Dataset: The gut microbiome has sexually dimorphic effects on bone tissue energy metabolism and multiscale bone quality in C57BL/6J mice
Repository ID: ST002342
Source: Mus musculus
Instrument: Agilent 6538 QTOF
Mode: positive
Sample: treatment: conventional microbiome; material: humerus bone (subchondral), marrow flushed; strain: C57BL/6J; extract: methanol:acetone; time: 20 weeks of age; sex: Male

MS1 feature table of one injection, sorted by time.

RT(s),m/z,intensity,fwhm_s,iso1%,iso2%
1103,266.954,1.4e3,15,-,-
1105,172.856,1.6e3,20,-,-
1105,191.938,1.6e3,26,-,-
1105,369.345,1.1e3,16,-,-
1106,111.940,2.1e3,42,-,-
1108,107.006,2.6e3,72,-,-
1108,110.056,9.1e2,8,-,-
1109,110.005,3.3e3,192,-,-
1109,153.000,1.2e3,10,-,-
1109,248.893,1.1e3,10,-,-
1110,138.994,2.8e3,282,-,-
1110,116.992,2.7e3,71,-,-
1110,342.231,1.1e3,10,-,-
1112,113.935,1.9e3,10,-,-
1112,1543.932,1.1e3,27,-,-
1113,105.008,1.3e3,18,-,-
1113,114.985,1.3e3,15,-,-
1114,215.083,1.2e3,11,-,-
1114,1521.952,1.2e3,119,-,-
1116,192.937,4.4e3,217,-,-
1116,158.946,2.6e3,35,-,-
1116,110.956,2.5e3,27,-,-
1116,112.987,1.2e3,33,-,-
1117,166.936,4.0e3,180,-,-
1117,120.949,2.2e3,68,-,-
1117,198.909,1.4e3,48,-,-
1117,176.986,1.4e3,14,-,-
1118,217.097,4.8e3,59,-,-
1118,142.958,1.2e3,8,-,-
1120,217.103,3.7e3,11,-,-
1120,201.883,2.2e3,155,-,-
1120,145.925,1.3e3,10,-,-
1120,126.062,1.3e3,11,-,-
1120,224.909,8.8e2,11,-,-
1121,118.907,3.4e3,106,-,-
1121,138.101,2.6e3,10,-,-
1121,196.962,1.0e3,10,-,-
1123,128.948,3.5e3,78,-,-
1123,111.943,2.6e3,7,-,-
1123,126.961,2.1e3,44,-,-
1123,270.912,1.8e3,129,-,-
1123,150.929,1.7e3,29,-,-
1123,204.889,1.3e3,11,-,-
1123,267.113,1.2e3,8,-,-
1124,137.962,2.8e3,11,-,-
1124,138.961,1.9e3,59,-,-
1124,149.042,1.7e3,15,-,-
1125,100.939,5.1e3,23,-,-
1125,214.915,3.4e3,114,-,-
1125,126.997,1.4e3,37,-,-
1127,107.947,7.8e3,185,-,-
1127,123.962,7.6e3,200,-,-
1127,230.884,4.9e3,143,-,-
1127,115.975,3.8e3,146,-,-
1127,138.097,2.2e3,18,-,-
1127,220.932,2.0e3,104,-,-
1127,208.906,2.0e3,40,-,-
1128,193.991,1.7e3,8,-,-
1129,266.954,1.7e3,19,-,-
1129,204.884,1.7e3,45,-,-
1131,134.940,2.1e3,80,-,-
1131,116.947,1.3e3,49,-,-
1132,1259.931,1.8e3,343,-,-
1132,142.954,1.3e3,12,-,-
1132,135.001,1.3e3,14,-,-
1132,162.903,1.1e3,20,-,-
1133,191.938,1.7e3,30,-,-
1135,136.996,7.0e3,203,-,-
1135,111.940,2.4e3,18,-,-
1135,150.912,2.1e3,135,-,-
1135,182.982,1.2e3,8,-,-
1135,116.958,1.1e3,10,-,-
1136,108.957,4.5e3,129,-,-
1136,177.950,1.3e3,12,-,-
1138,122.946,6.4e3,211,-,-
1138,105.008,1.3e3,20,-,-
1139,133.924,3.4e3,192,-,-
1139,133.004,1.6e3,12,-,-
1140,131.927,7.7e3,166,-,-
1140,285.271,2.2e3,80,-,-
1140,110.056,1.4e3,83,-,-
1140,193.972,1.1e3,10,-,-
1140,1543.934,9.8e2,19,-,-
1142,172.856,2.3e3,64,-,-
1142,105.940,1.7e3,15,-,-
1142,305.148,1.4e3,10,-,-
1142,369.345,1.1e3,12,-,-
1143,156.887,2.4e3,31,-,-
1143,113.935,1.9e3,11,-,-
1143,243.936,1.6e3,11,-,-
1143,130.155,1.4e3,10,-,-
1144,231.905,1.7e3,30,-,-
1144,425.210,1.5e3,22,-,-
1144,226.901,1.4e3,11,-,-
1146,123.007,2.9e3,199,-,-
1146,208.906,2.2e3,35,-,-
1146,149.901,1.9e3,18,-,-
1146,381.291,1.6e3,25,-,-
1146,111.965,1.6e3,64,-,-
1146,132.099,1.4e3,30,-,-
1147,137.962,2.9e3,37,-,-
1147,175.915,2.1e3,76,-,-
1147,193.923,1.7e3,31,-,-
1147,126.062,1.7e3,14,-,-
1147,267.113,1.1e3,12,-,-
1148,246.857,3.2e3,59,-,-
1148,109.987,3.0e3,208,-,-
1148,126.961,2.8e3,29,-,-
1148,134.891,2.2e3,99,-,-
1148,149.042,1.6e3,22,-,-
1148,149.905,1.6e3,14,-,-
1150,158.976,3.2e3,30,-,-
1151,158.972,3.8e3,31,-,-
1151,138.101,2.0e3,12,-,-
1151,126.997,1.9e3,25,-,-
1151,210.901,1.2e3,11,-,-
1151,196.962,1.1e3,5,-,-
1153,217.103,3.8e3,12,-,-
1153,123.054,3.4e3,198,-,-
1153,168.951,3.2e3,181,-,-
1153,110.956,2.7e3,12,-,-
1153,121.968,1.4e3,5,-,-
1154,102.937,3.9e3,165,-,-
1154,130.982,1.9e3,54,-,-
1154,1521.951,1.4e3,162,-,-
1155,142.954,1.3e3,14,-,-
1157,152.901,1.8e3,94,-,-
1157,113.935,1.3e3,11,-,-
1158,294.896,2.0e3,94,-,-
1158,220.870,1.2e3,11,-,-
1159,120.964,7.5e3,80,-,-
1159,134.940,2.6e3,133,-,-
1159,301.134,2.5e3,61,-,-
1159,111.011,1.7e3,20,-,-
1161,110.941,5.8e3,101,-,-
1161,164.992,2.7e3,139,-,-
1161,116.988,2.2e3,7,-,-
1161,124.012,2.0e3,12,-,-
1161,149.901,1.8e3,15,-,-
1161,150.933,1.7e3,7,-,-
1161,226.906,1.7e3,18,-,-
1162,193.928,2.1e3,14,-,-
1162,114.914,1.2e3,8,-,-
1163,142.974,3.0e3,68,-,-
1163,240.953,2.2e3,136,-,-
1165,191.938,2.0e3,46,-,-
1165,153.000,1.5e3,19,-,-
1165,369.345,9.9e2,15,-,-
1166,177.950,1.3e3,12,-,-
1167,114.955,4.3e3,200,-,-
1167,178.024,2.2e3,174,-,-
1170,132.899,3.2e3,173,-,-
1170,110.067,1.6e3,11,-,-
1170,114.985,1.1e3,18,-,-
1172,217.103,3.8e3,33,-,-
1172,244.915,3.1e3,109,-,-
1172,112.987,1.5e3,33,-,-
1172,167.913,1.3e3,18,-,-
1172,1543.934,1.2e3,19,-,-
1173,195.909,3.7e3,180,-,-
1173,110.956,2.2e3,14,-,-
1173,133.008,1.6e3,27,-,-
1173,215.083,1.2e3,30,-,-
1174,149.042,2.5e3,40,-,-
1174,125.091,1.7e3,12,-,-
1176,116.973,4.3e3,131,-,-
1176,138.097,2.1e3,46,-,-
1176,176.986,1.5e3,23,-,-
1177,102.951,2.7e3,26,-,-
1177,105.940,2.1e3,16,-,-
1177,193.923,2.0e3,10,-,-
1177,130.962,1.1e3,8,-,-
1178,226.901,1.5e3,37,-,-
1178,125.960,1.1e3,11,-,-
1180,125.984,2.7e3,22,-,-
1180,198.909,1.5e3,12,-,-
1180,204.884,1.4e3,16,-,-
1180,190.927,1.1e3,7,-,-
1181,102.053,3.0e3,15,-,-
1181,1243.957,2.5e3,188,-,-
1181,1559.908,1.3e3,296,-,-
1182,124.986,1.3e3,11,-,-
1184,105.008,1.4e3,29,-,-
1185,120.964,7.0e3,27,-,-
1185,111.943,2.6e3,53,-,-
1185,145.925,1.6e3,46,-,-
1187,114.914,1.8e3,19,-,-
1187,208.906,1.6e3,30,-,-
1187,110.067,1.4e3,12,-,-
1187,425.210,1.3e3,22,-,-
1187,126.124,1.2e3,5,-,-
1188,121.968,1.4e3,44,-,-
1189,175.915,1.6e3,34,-,-
1191,240.953,1.7e3,10,-,-
1191,120.952,1.6e3,12,-,-
1191,294.896,1.4e3,61,-,-
1191,172.856,1.4e3,30,-,-
1191,270.912,1.2e3,27,-,-
1192,210.901,1.7e3,15,-,-
1192,146.077,1.2e3,16,-,-
1193,117.931,4.0e3,192,-,-
1195,204.884,1.3e3,11,-,-
1196,149.901,2.0e3,65,-,-
1196,1221.975,1.9e3,133,-,-
1196,381.291,1.5e3,71,-,-
1196,135.001,1.4e3,29,-,-
1197,150.929,1.7e3,30,-,-
1197,123.077,1.2e3,12,-,-
1197,210.906,9.8e2,8,-,-
1199,138.101,1.9e3,15,-,-
1199,130.978,1.9e3,20,-,-
1199,305.239,1.6e3,42,-,-
1199,113.939,1.5e3,19,-,-
1199,266.954,1.3e3,16,-,-
1200,285.276,2.2e3,23,-,-
1200,176.986,1.8e3,48,-,-
1200,143.995,1.1e3,11,-,-
1202,116.992,2.9e3,106,-,-
1202,118.907,2.3e3,68,-,-
1202,116.947,1.4e3,10,-,-
1202,148.906,1.2e3,31,-,-
1203,110.956,2.5e3,12,-,-
1204,153.000,1.4e3,12,-,-
1206,137.962,2.8e3,42,-,-
1206,102.951,1.8e3,23,-,-
1206,132.099,1.2e3,18,-,-
1208,120.964,5.6e3,52,-,-
1208,110.067,1.5e3,56,-,-
1208,295.188,1.3e3,18,-,-
1210,243.936,1.5e3,14,-,-
1210,111.011,1.2e3,7,-,-
1211,126.961,1.9e3,20,-,-
1211,226.901,1.3e3,12,-,-
1212,217.097,4.3e3,71,-,-
1212,111.940,2.0e3,45,-,-
1212,245.095,1.7e3,25,-,-
1212,112.987,1.6e3,63,-,-
1212,217.954,1.3e3,18,-,-
1212,305.148,1.2e3,11,-,-
1212,105.008,9.8e2,16,-,-
1214,161.977,1.9e3,50,-,-
1214,140.981,1.4e3,12,-,-
1215,176.926,5.3e3,187,-,-
1215,126.124,1.7e3,35,-,-
1217,149.042,1.9e3,27,-,-
1217,193.923,1.6e3,45,-,-
1217,204.884,1.2e3,14,-,-
1218,267.113,1.5e3,14,-,-
1218,239.234,1.4e3,22,-,-
1219,116.928,3.9e3,173,-,-
1219,116.947,1.4e3,12,-,-
1219,116.958,1.1e3,30,-,-
1221,214.915,3.0e3,26,-,-
1221,138.097,2.1e3,26,-,-
1221,133.008,1.3e3,33,-,-
1222,105.940,1.6e3,54,-,-
1223,191.952,1.4e3,18,-,-
1223,172.861,1.0e3,20,-,-
1225,285.271,2.5e3,49,-,-
1225,1543.932,1.2e3,86,-,-
1226,142.974,2.5e3,26,-,-
1226,152.901,1.6e3,48,-,-
1226,153.000,1.1e3,19,-,-
1226,123.027,1.0e3,7,-,-
1227,132.063,1.8e3,90,-,-
1227,139.002,1.6e3,10,-,-
1229,102.951,2.3e3,57,-,-
1229,145.925,1.7e3,69,-,-
1229,158.946,1.6e3,48,-,-
1229,250.174,1.4e3,23,-,-
1229,295.188,1.2e3,16,-,-
1230,244.915,3.0e3,74,-,-
1230,150.908,1.9e3,15,-,-
1232,130.922,4.1e3,150,-,-
1232,99.998,1.6e3,59,-,-
1232,111.965,1.3e3,12,-,-
1233,150.929,1.8e3,50,-,-
1233,231.905,1.8e3,10,-,-
1233,156.957,1.5e3,33,-,-
1234,425.210,1.3e3,46,-,-
1234,369.345,9.3e2,14,-,-
1236,217.097,4.2e3,7,-,-
1236,137.962,2.0e3,22,-,-
1236,133.908,1.2e3,33,-,-
1236,277.210,9.0e2,8,-,-
1237,214.910,3.0e3,23,-,-
1237,226.901,1.4e3,22,-,-
1237,133.008,1.2e3,16,-,-
1237,266.954,1.0e3,20,-,-
1237,193.972,1.0e3,8,-,-
1238,168.951,2.8e3,56,-,-
1238,137.958,2.3e3,37,-,-
1238,161.977,2.1e3,19,-,-
1238,121.968,1.1e3,11,-,-
1238,151.918,1.1e3,14,-,-
1240,112.046,1.2e3,14,-,-
1241,123.054,3.4e3,78,-,-
1241,130.998,3.2e3,129,-,-
1241,138.097,2.2e3,16,-,-
1241,111.940,1.7e3,5,-,-
1241,243.936,1.2e3,22,-,-
1241,138.961,1.2e3,18,-,-
1241,167.913,1.1e3,20,-,-
1244,295.188,1.4e3,20,-,-
1244,269.129,1.2e3,8,-,-
1245,285.271,2.3e3,19,-,-
1245,114.985,1.1e3,14,-,-
1246,156.957,1.8e3,14,-,-
1246,226.906,1.3e3,30,-,-
1248,120.968,5.0e3,35,-,-
1248,100.939,5.0e3,18,-,-
1248,126.124,2.0e3,31,-,-
1249,130.982,2.5e3,64,-,-
1249,110.970,1.9e3,25,-,-
1249,143.991,1.5e3,22,-,-
1249,164.916,1.3e3,8,-,-
1249,193.923,1.2e3,18,-,-
1249,123.027,1.0e3,22,-,-
1251,191.952,1.6e3,25,-,-
1252,220.932,1.7e3,18,-,-
1253,126.961,1.6e3,31,-,-
1253,102.127,1.5e3,16,-,-
1253,193.972,1.2e3,7,-,-
1253,114.914,1.1e3,14,-,-
1255,113.935,1.9e3,14,-,-
1255,204.884,1.4e3,30,-,-
1255,105.008,9.5e2,8,-,-
1256,116.958,1.2e3,27,-,-
1256,248.893,1.1e3,30,-,-
1256,142.954,9.4e2,14,-,-
1257,110.056,1.7e3,31,-,-
1257,133.908,1.1e3,18,-,-
1257,215.119,1.0e3,16,-,-
1260,115.975,2.8e3,45,-,-
1260,143.995,1.4e3,14,-,-
1260,167.913,1.3e3,26,-,-
1260,176.986,1.1e3,10,-,-
1260,120.078,1.1e3,14,-,-
1260,294.896,1.1e3,8,-,-
1260,118.991,1.1e3,12,-,-
1261,149.042,2.0e3,35,-,-
1261,288.918,1.2e3,16,-,-
1263,142.974,2.9e3,20,-,-
1263,134.988,2.6e3,105,-,-
1263,132.936,2.2e3,157,-,-
1263,149.901,1.9e3,20,-,-
1263,190.927,1.4e3,19,-,-
1263,243.936,1.4e3,22,-,-
1263,156.957,1.3e3,35,-,-
1263,250.174,1.2e3,38,-,-
1263,134.887,1.1e3,12,-,-
1264,353.263,3.0e3,94,-,-
1264,226.901,1.7e3,10,-,-
1264,156.883,1.6e3,11,-,-
1264,111.943,1.4e3,23,-,-
1264,198.909,1.3e3,12,-,-
1264,173.076,1.0e3,15,-,-
1264,178.024,9.7e2,14,-,-
1266,217.097,4.1e3,10,-,-
1266,158.972,3.3e3,116,-,-
1266,285.276,2.2e3,8,-,-
1266,130.978,2.1e3,10,-,-
1266,231.900,1.6e3,34,-,-
1266,305.154,1.5e3,31,-,-
1266,132.099,1.4e3,52,-,-
1266,217.954,1.1e3,11,-,-
1266,269.129,1.1e3,15,-,-
1266,148.906,1.0e3,11,-,-
1267,175.915,1.8e3,41,-,-
1267,128.960,1.6e3,10,-,-
1267,152.901,1.5e3,22,-,-
1267,112.987,1.2e3,25,-,-
1268,114.951,3.2e3,20,-,-
1268,164.916,1.7e3,16,-,-
1268,153.000,1.7e3,41,-,-
1268,110.067,1.6e3,15,-,-
1270,305.239,1.6e3,44,-,-
1270,176.986,1.4e3,10,-,-
1270,126.062,1.4e3,16,-,-
1271,161.977,1.7e3,38,-,-
1271,138.949,9.2e2,12,-,-
1274,295.188,1.4e3,11,-,-
1275,425.210,2.1e3,30,-,-
1275,149.905,1.4e3,7,-,-
1275,215.083,1.0e3,20,-,-
1275,247.124,7.8e2,20,-,-
1276,136.057,3.3e3,127,-,-
1276,413.261,3.1e3,217,33,-
1276,146.077,9.8e2,12,-,-
1278,383.195,1.6e3,8,-,-
1278,277.210,1.5e3,34,-,-
1278,114.088,1.5e3,27,-,-
1278,139.002,1.2e3,14,-,-
1278,267.261,1.2e3,19,-,-
1278,132.063,1.2e3,22,-,-
1279,257.242,4.3e3,131,-,-
1279,137.958,2.7e3,22,-,-
1279,105.068,1.4e3,8,-,-
1279,239.234,1.4e3,49,-,-
1279,286.276,1.0e3,10,-,-
